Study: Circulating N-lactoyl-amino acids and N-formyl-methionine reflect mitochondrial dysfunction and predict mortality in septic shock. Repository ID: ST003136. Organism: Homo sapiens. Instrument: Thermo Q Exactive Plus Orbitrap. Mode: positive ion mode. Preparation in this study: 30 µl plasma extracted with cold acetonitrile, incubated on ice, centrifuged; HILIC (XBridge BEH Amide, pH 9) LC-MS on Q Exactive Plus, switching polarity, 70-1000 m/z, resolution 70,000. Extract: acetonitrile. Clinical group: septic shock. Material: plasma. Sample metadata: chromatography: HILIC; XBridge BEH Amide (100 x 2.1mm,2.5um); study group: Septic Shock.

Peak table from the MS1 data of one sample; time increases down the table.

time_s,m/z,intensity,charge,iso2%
101,510.393,6.3e5,-,-
101,580.409,5.1e5,1,-
101,478.332,4.5e5,-,-
101,86.096,4.2e5,-,-
101,566.321,3.6e5,-,-
101,560.310,2.0e5,-,-
101,602.393,1.9e5,-,-
102,508.376,1.4e6,1,-
102,535.196,1.3e6,1,-
102,366.264,6.3e5,-,-
102,528.310,5.9e5,-,-
102,518.170,5.8e5,1,-
102,508.341,5.5e5,-,-
102,578.392,5.2e5,-,-
102,124.083,3.7e5,-,-
102,438.298,3.6e5,-,-
102,780.455,3.4e5,1,-
102,302.215,2.4e5,-,-
102,71.072,8.1e4,-,-
103,554.393,1.5e6,1,-
103,504.308,2.6e5,-,-
103,416.316,2.1e5,-,-
103,496.708,1.8e5,-,-
105,340.248,7.8e5,1,-
105,184.060,4.7e5,-,-
105,900.800,4.0e5,1,-
105,87.398,2.5e5,-,-
105,330.264,2.1e5,-,-
105,414.321,1.7e5,-,-
105,500.276,1.4e5,-,-
105,416.337,9.1e4,-,-
105,138.074,8.7e4,-,-
105,369.351,8.3e4,-,-
105,166.050,6.7e4,-,-
107,468.308,1.1e6,1,-
107,872.770,4.2e5,-,-
107,132.102,2.9e5,-,-
107,898.785,2.4e5,1,-
107,201.044,2.3e5,-,-
107,476.276,1.7e5,-,-
107,896.769,1.6e5,1,-
107,926.815,1.1e5,1,-
107,177.102,1.1e5,-,-
107,410.135,1.1e5,-,-
107,111.055,9.1e4,-,-
107,876.682,6.6e4,-,-
107,422.183,6.1e4,-,-
108,112.076,1.3e6,1,-
108,80.049,6.9e5,1,-
108,138.055,4.2e5,-,-
108,902.815,3.7e5,1,-
108,153.078,3.5e5,-,-
108,195.113,1.8e5,-,-
108,78.173,1.7e5,-,-
108,377.196,1.6e5,-,-
108,145.076,1.3e5,-,-
108,362.114,1.2e5,-,-
108,915.811,1.1e5,1,-
108,924.800,8.4e4,-,-
108,226.107,7.1e4,-,-
108,717.589,7.0e4,-,-
108,136.076,6.4e4,-,-
108,141.102,6.1e4,-,-
109,345.206,9.4e5,-,-
109,401.345,3.7e5,-,-
109,421.269,3.6e5,1,-
109,589.302,2.0e5,-,-
109,327.195,1.7e5,-,-
109,408.274,1.5e5,-,-
109,725.556,1.2e5,-,-
109,267.174,1.1e5,-,-
109,309.185,1.1e5,-,-
109,102.055,1.1e5,-,-
109,116.107,7.1e4,-,-
109,159.080,7.0e4,-,-
109,846.753,6.1e4,-,-
110,144.102,1.3e6,1,-
110,218.092,6.4e5,1,-
110,398.326,5.1e5,-,-
110,72.081,3.8e5,-,-
110,396.311,2.3e5,-,-
110,412.306,1.8e5,-,-
110,392.125,1.5e5,-,-
110,540.365,9.4e4,-,-
110,146.060,9.0e4,-,-
110,674.531,8.9e4,-,-
110,905.593,7.1e4,-,-
110,349.139,6.6e4,-,-
110,641.308,6.6e4,-,-
110,723.541,6.5e4,-,-
110,279.159,5.9e4,-,-
111,86.060,6.4e5,-,-
111,372.311,3.9e5,1,-
111,394.295,2.8e5,1,-
111,361.183,2.7e5,-,-
111,339.201,2.2e5,-,-
111,205.086,2.0e5,-,-
111,397.160,9.5e4,-,-
111,196.097,6.4e4,-,-
112,370.295,1.3e6,1,-
